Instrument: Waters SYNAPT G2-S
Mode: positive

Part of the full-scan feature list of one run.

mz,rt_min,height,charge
475.2839,1.85,8.6e3,-
460.2831,1.92,1.0e4,-
234.1486,1.92,6.4e3,-
133.0860,1.92,5.7e3,-
297.2204,1.92,5.2e3,-
276.1256,1.92,4.5e3,-
267.2099,1.92,4.0e3,-
283.2047,1.92,3.5e3,-
413.3038,2.00,9.1e3,-
531.3075,2.00,6.7e3,-
175.1117,2.06,1.0e4,-
175.1481,2.06,9.9e3,-
481.1599,2.06,6.4e3,-
481.3376,2.06,6.0e3,-
163.1116,2.06,5.3e3,-
269.1893,2.06,4.8e3,-
333.1437,2.06,3.8e3,-
240.1831,2.06,2.8e3,-
209.0662,2.06,2.6e3,-
193.1008,2.13,1.2e4,-
327.2673,2.13,1.2e4,1
129.0691,2.13,1.2e4,-
167.0854,2.13,1.1e4,-
481.3146,2.13,1.1e4,-
302.1414,2.13,1.1e4,-
316.1568,2.13,1.1e4,-
251.1791,2.13,1.0e4,-
249.1633,2.13,1.0e4,-
189.1272,2.13,9.7e3,-
480.5796,2.13,8.6e3,-
213.1273,2.13,8.5e3,-
480.7911,2.13,7.9e3,-
207.1166,2.13,7.0e3,-
267.1737,2.13,5.5e3,-
191.1432,2.13,5.5e3,-
189.0700,2.13,5.2e3,-
481.0375,2.13,4.9e3,-
205.1010,2.13,4.9e3,-
149.1324,2.13,4.4e3,-
208.1233,2.13,4.1e3,-
392.1877,2.13,4.0e3,-
481.1458,2.13,4.0e3,-
264.1829,2.13,3.6e3,-
206.0480,2.13,3.3e3,-
202.0776,2.13,3.3e3,-
238.1673,2.13,3.3e3,-
176.0616,2.13,3.3e3,-
252.1840,2.13,3.3e3,-
233.1324,2.13,3.2e3,-
250.1673,2.13,3.1e3,-
436.2499,2.13,3.1e3,-
367.1752,2.13,3.1e3,-
201.1270,2.13,3.0e3,-
199.1115,2.13,2.8e3,-
187.1118,2.13,2.7e3,-
434.2345,2.13,2.7e3,-
158.1058,2.13,2.3e3,-
253.1584,2.21,1.1e4,-
291.2100,2.21,9.4e3,-
221.1330,2.21,5.9e3,-
261.1636,2.21,5.5e3,-
275.1793,2.21,4.8e3,-
293.1893,2.21,4.4e3,-
219.1170,2.21,3.7e3,-
225.1271,2.21,3.4e3,-
220.1235,2.21,3.3e3,-
481.0605,2.21,3.0e3,-
480.6218,2.21,2.7e3,-
411.2493,2.27,1.2e4,-
427.2232,2.27,1.1e4,-
646.3707,2.27,9.9e3,1
554.2223,2.27,6.7e3,-
601.3479,2.27,3.6e3,-
492.2393,2.27,3.5e3,-
136.0394,2.36,1.2e4,-
629.3122,2.36,1.1e4,-
298.0963,2.36,1.1e4,-
585.2853,2.36,9.2e3,-
476.3052,2.36,7.4e3,-
453.2081,2.36,6.6e3,-
770.5646,2.36,4.9e3,-
812.6075,2.36,3.9e3,-
519.2549,2.36,3.4e3,-
249.1343,2.36,3.2e3,-
395.3290,2.36,2.9e3,-
486.3566,2.36,2.8e3,-
327.2010,2.36,2.8e3,-
301.2159,2.36,2.3e3,-
673.3380,2.42,9.3e3,-
333.3339,2.42,7.4e3,-
399.3240,2.42,6.6e3,-
232.0828,2.42,6.0e3,-
792.5527,2.42,6.0e3,-
572.4342,2.42,5.3e3,-
409.1817,2.42,5.2e3,-
616.4592,2.42,4.8e3,-
779.5381,2.42,4.5e3,-
381.3137,2.42,4.4e3,-
533.3220,2.42,4.2e3,-
369.2416,2.42,4.1e3,-
768.5492,2.42,4.0e3,-
836.6036,2.42,3.9e3,-
208.1694,2.42,3.8e3,-
766.5321,2.42,3.6e3,-
333.2203,2.42,3.5e3,-
660.4875,2.42,3.5e3,-
788.6038,2.42,3.3e3,-
484.3806,2.42,3.1e3,-
794.5644,2.42,3.0e3,-
772.5795,2.42,3.0e3,-
385.2727,2.42,2.8e3,-
255.0648,2.42,2.7e3,-
612.3049,2.50,6.4e3,-
468.3460,2.50,5.5e3,-
284.1135,2.50,3.4e3,-
670.3683,2.50,3.3e3,-
765.5224,2.50,3.3e3,-
211.1186,2.50,3.0e3,-
560.3326,2.50,2.8e3,-
561.2626,2.50,2.7e3,-
415.3192,2.50,2.4e3,-
495.2891,2.50,2.4e3,-
556.3771,2.50,2.3e3,-
802.5336,2.50,2.1e3,-
409.3085,2.50,1.9e3,-
632.2684,2.56,7.3e3,1
596.2987,2.56,6.1e3,-
612.1803,2.56,4.4e3,1
122.0713,2.56,4.2e3,-
523.2824,2.56,2.4e3,-
139.0979,2.63,6.6e3,-
504.2697,2.63,3.4e3,-
536.1632,2.63,2.9e3,-
426.3553,2.71,8.0e3,-
463.2361,2.71,5.3e3,-
828.5515,2.71,4.6e3,-
555.3140,2.71,4.6e3,-
448.3405,2.71,4.5e3,-
411.3239,2.71,3.7e3,-
428.3714,2.71,3.2e3,-
393.3138,2.71,2.4e3,-
596.3312,2.71,2.0e3,-
411.2283,2.77,1.1e4,-
558.2523,2.77,1.0e4,-
522.2828,2.77,7.7e3,-
424.3398,2.77,7.0e3,-
400.3400,2.77,5.9e3,-
577.3532,2.77,5.8e3,-
554.3508,2.77,5.5e3,-
558.3527,2.77,4.1e3,-
555.3000,2.77,3.5e3,-
554.3168,2.77,2.9e3,-
820.5801,2.77,2.4e3,-
580.3024,2.86,1.1e4,1
448.2497,2.86,8.4e3,-
703.5723,2.86,5.4e3,-
398.3239,2.86,3.9e3,-
240.2319,2.86,3.7e3,-
522.2720,2.86,3.7e3,-
462.1905,2.86,2.8e3,-
323.2361,2.86,2.5e3,-
234.1479,2.92,5.9e3,-
463.1538,2.92,4.6e3,-
382.2932,2.92,3.5e3,-
463.0902,2.92,3.5e3,-
464.2309,2.92,2.3e3,-
464.0952,2.92,2.1e3,-
463.1085,3.01,9.0e3,1
462.8585,3.01,7.9e3,1
463.1374,3.01,7.3e3,-
176.0620,3.01,6.1e3,-
127.0541,3.01,4.2e3,-
462.9646,3.01,3.4e3,-
462.5151,3.01,3.3e3,-
462.8953,3.01,3.2e3,-
370.2938,3.01,2.8e3,-
244.1776,3.01,2.7e3,-
462.8211,3.01,2.6e3,-
462.7685,3.07,1.2e4,1
408.2188,3.07,1.1e4,1
154.0763,3.07,1.0e4,-
463.0494,3.07,1.0e4,3
463.0290,3.07,1.0e4,-
192.0811,3.07,9.9e3,-
556.3403,3.07,9.5e3,1
170.1070,3.07,9.3e3,-
462.8356,3.07,8.2e3,-
265.1945,3.07,8.1e3,1
168.0932,3.07,8.1e3,-
185.0959,3.07,7.6e3,-
196.1229,3.07,7.5e3,-
279.2099,3.07,7.0e3,-
215.1427,3.07,6.9e3,-
340.1568,3.07,6.1e3,-
191.0852,3.07,6.1e3,-
406.2031,3.07,5.7e3,-
192.0930,3.07,5.4e3,-
163.0542,3.07,5.3e3,-
177.0691,3.07,4.9e3,-
274.1100,3.07,4.7e3,-
208.1233,3.07,4.4e3,-
431.2394,3.07,4.2e3,-
283.2410,3.07,4.1e3,-
238.1672,3.07,4.0e3,-
604.3674,3.07,4.0e3,-
150.0464,3.07,3.6e3,-
260.0950,3.07,3.6e3,-
283.2048,3.07,3.5e3,-
242.1981,3.07,3.3e3,-
264.1830,3.07,3.3e3,-
462.7861,3.07,3.0e3,-
250.1677,3.07,2.7e3,-
164.0611,3.07,2.7e3,-
151.0539,3.07,2.6e3,-
233.1322,3.07,2.5e3,-
206.1077,3.07,2.4e3,-
126.0465,3.07,2.3e3,-
463.0416,3.13,7.3e3,-
500.2208,3.13,6.6e3,-
248.0948,3.13,5.4e3,-
462.9825,3.13,5.3e3,-
522.2983,3.13,4.5e3,-
467.2738,3.13,3.9e3,-
462.8030,3.13,3.9e3,-
463.0563,3.13,3.1e3,-
412.2318,3.13,3.0e3,-
396.2576,3.13,2.9e3,-
462.1971,3.13,2.7e3,-
370.2026,3.13,2.6e3,-
222.1380,3.13,2.5e3,-
256.1773,3.13,2.4e3,-
519.2859,3.22,7.7e3,-
411.2877,3.28,1.0e4,-
552.3991,3.28,8.9e3,-
541.2811,3.28,4.0e3,-
463.5894,3.28,2.3e3,-
550.3837,3.36,9.8e3,-
548.3670,3.36,9.4e3,1
538.3836,3.36,8.5e3,-
137.0458,3.36,6.4e3,-
462.4612,3.36,3.8e3,-
462.9144,3.36,3.8e3,-
480.5487,3.42,2.8e3,3
231.1738,3.42,2.7e3,-
325.2518,3.51,1.1e4,1
327.2670,3.51,7.7e3,-
481.2450,3.51,7.0e3,-
651.3498,3.51,6.5e3,-
463.0231,3.51,4.2e3,-
480.5781,3.51,4.0e3,-
481.1416,3.51,3.6e3,-
462.8888,3.51,3.0e3,-
383.2064,3.51,2.9e3,-
374.2759,3.51,2.6e3,-
240.1826,3.51,2.5e3,-
307.2413,3.57,9.6e3,-
508.3378,3.57,7.0e3,-
481.1523,3.57,4.9e3,-
185.0766,3.57,4.2e3,-
481.2264,3.57,3.7e3,-
396.2186,3.57,3.4e3,-
315.1442,3.57,3.3e3,-
127.0246,3.57,3.1e3,-
480.5096,3.57,2.9e3,-
392.1875,3.57,2.9e3,-
496.3038,3.57,2.9e3,-
206.0478,3.57,2.5e3,-
481.1349,3.57,2.5e3,-
107.0855,3.57,2.4e3,-
290.1414,3.57,2.4e3,-
247.1477,3.57,2.2e3,-
301.1287,3.57,2.1e3,-
534.2267,3.63,9.2e3,1
508.3723,3.63,8.6e3,-
378.1719,3.63,7.4e3,-
411.2491,3.63,5.8e3,-
498.2573,3.63,5.2e3,-
646.3685,3.63,4.6e3,-
518.2559,3.63,4.5e3,-
427.2231,3.63,3.9e3,-
124.9998,3.63,3.6e3,-
456.1668,3.63,3.3e3,-
149.1325,3.63,3.0e3,-
261.1637,3.63,2.9e3,-
510.3883,3.63,2.4e3,-
534.2937,3.72,7.6e3,-
476.3099,3.72,5.1e3,-
497.2305,3.72,3.7e3,-
409.3091,3.72,3.3e3,-
351.2306,3.72,3.1e3,-
464.1181,3.72,2.0e3,-
468.3066,3.78,7.7e3,-
463.1018,3.78,6.8e3,-
466.2891,3.78,5.8e3,-
191.0481,3.78,4.9e3,-
550.2212,3.78,4.8e3,-
627.5322,3.78,3.0e3,-
208.1696,3.78,2.5e3,-
687.1990,3.78,2.5e3,-
476.2806,3.86,6.7e3,-
508.2796,3.86,4.5e3,-
540.2379,3.86,4.0e3,-
323.2363,3.86,3.6e3,-
523.2810,3.86,3.5e3,-
495.2880,3.86,3.1e3,-
579.2363,3.86,2.4e3,-
369.2414,3.86,2.1e3,-
462.3023,3.92,9.4e3,-
467.2657,3.92,8.7e3,-
464.3104,3.92,8.6e3,-
394.1491,3.92,3.9e3,-
414.3009,3.92,2.6e3,-
835.2362,3.92,2.6e3,-
305.3020,3.92,2.1e3,-
666.3814,4.01,8.6e3,1
462.5849,4.01,3.3e3,-
555.2955,4.01,3.2e3,-
478.2919,4.07,6.3e3,1
522.2715,4.07,5.2e3,-
554.2890,4.07,5.2e3,-
580.3025,4.13,1.1e4,1
631.3486,4.13,9.3e3,-
313.2730,4.13,9.3e3,-
436.2805,4.13,6.5e3,-
603.3643,4.22,9.2e3,-
463.0346,4.22,5.8e3,-
411.2282,4.28,1.1e4,1
463.1503,4.28,6.7e3,-
462.9777,4.28,5.7e3,-
302.1958,4.28,4.3e3,-
539.2434,4.28,4.1e3,-
222.0792,4.28,2.8e3,-
617.3791,4.28,2.8e3,-
172.1205,4.28,2.6e3,-
555.3561,4.28,2.4e3,-
107.0855,4.28,2.1e3,-
169.0841,4.28,1.9e3,-
395.2544,4.36,1.1e4,1
462.6093,4.36,9.0e3,3
556.3401,4.36,6.9e3,1
463.1395,4.36,6.8e3,-
355.1753,4.36,6.5e3,-
380.1877,4.36,6.3e3,1
463.0587,4.36,5.8e3,-
462.7382,4.36,5.5e3,3
463.4997,4.36,5.0e3,-
462.8964,4.36,4.5e3,-
278.1987,4.36,4.2e3,-
337.2790,4.36,4.0e3,-
462.2068,4.36,2.7e3,-
559.2549,4.36,1.8e3,-
255.1740,4.43,1.0e4,-
281.1891,4.43,7.9e3,1
463.0982,4.43,7.5e3,1
281.2255,4.43,7.5e3,-
296.2083,4.43,7.4e3,-
462.8365,4.43,7.3e3,-
182.1070,4.43,7.1e3,-
462.7023,4.43,6.6e3,3
462.8669,4.43,5.1e3,-
464.1097,4.43,4.5e3,-
464.2142,4.43,4.5e3,-
462.1896,4.43,4.5e3,-
198.1364,4.43,4.1e3,-
262.1104,4.43,4.0e3,-
150.0465,4.43,3.6e3,-
296.2446,4.43,3.5e3,-
260.0946,4.43,2.9e3,-
409.2226,4.43,2.8e3,-
240.1826,4.43,2.7e3,-
250.1681,4.43,2.7e3,-
151.0538,4.43,2.4e3,-
164.0610,4.43,2.3e3,-
370.2028,4.43,2.2e3,-
252.1833,4.43,2.1e3,-
116.0591,4.43,2.0e3,-
233.1323,4.43,1.9e3,-
462.4524,4.51,1.1e4,-
462.6813,4.51,7.2e3,3
463.7339,4.51,3.2e3,-
422.2198,4.51,3.1e3,-
462.1673,4.51,3.1e3,-
394.2033,4.51,2.8e3,-
533.3232,4.51,2.8e3,-
519.2874,4.57,5.3e3,-
462.6010,4.57,3.5e3,-
522.2996,4.57,3.4e3,-
120.0192,4.57,3.4e3,-
463.9321,4.57,3.2e3,-
206.0478,4.57,2.0e3,-
453.2855,4.63,4.2e3,-
462.8292,4.63,3.2e3,-
481.1369,4.63,3.0e3,-
481.1551,4.63,2.3e3,-
480.5773,4.63,2.2e3,-
462.9426,4.72,5.1e3,-
483.3608,4.72,2.8e3,-
127.0240,4.72,2.2e3,-
477.2472,4.72,2.2e3,-
290.1410,4.72,2.1e3,-
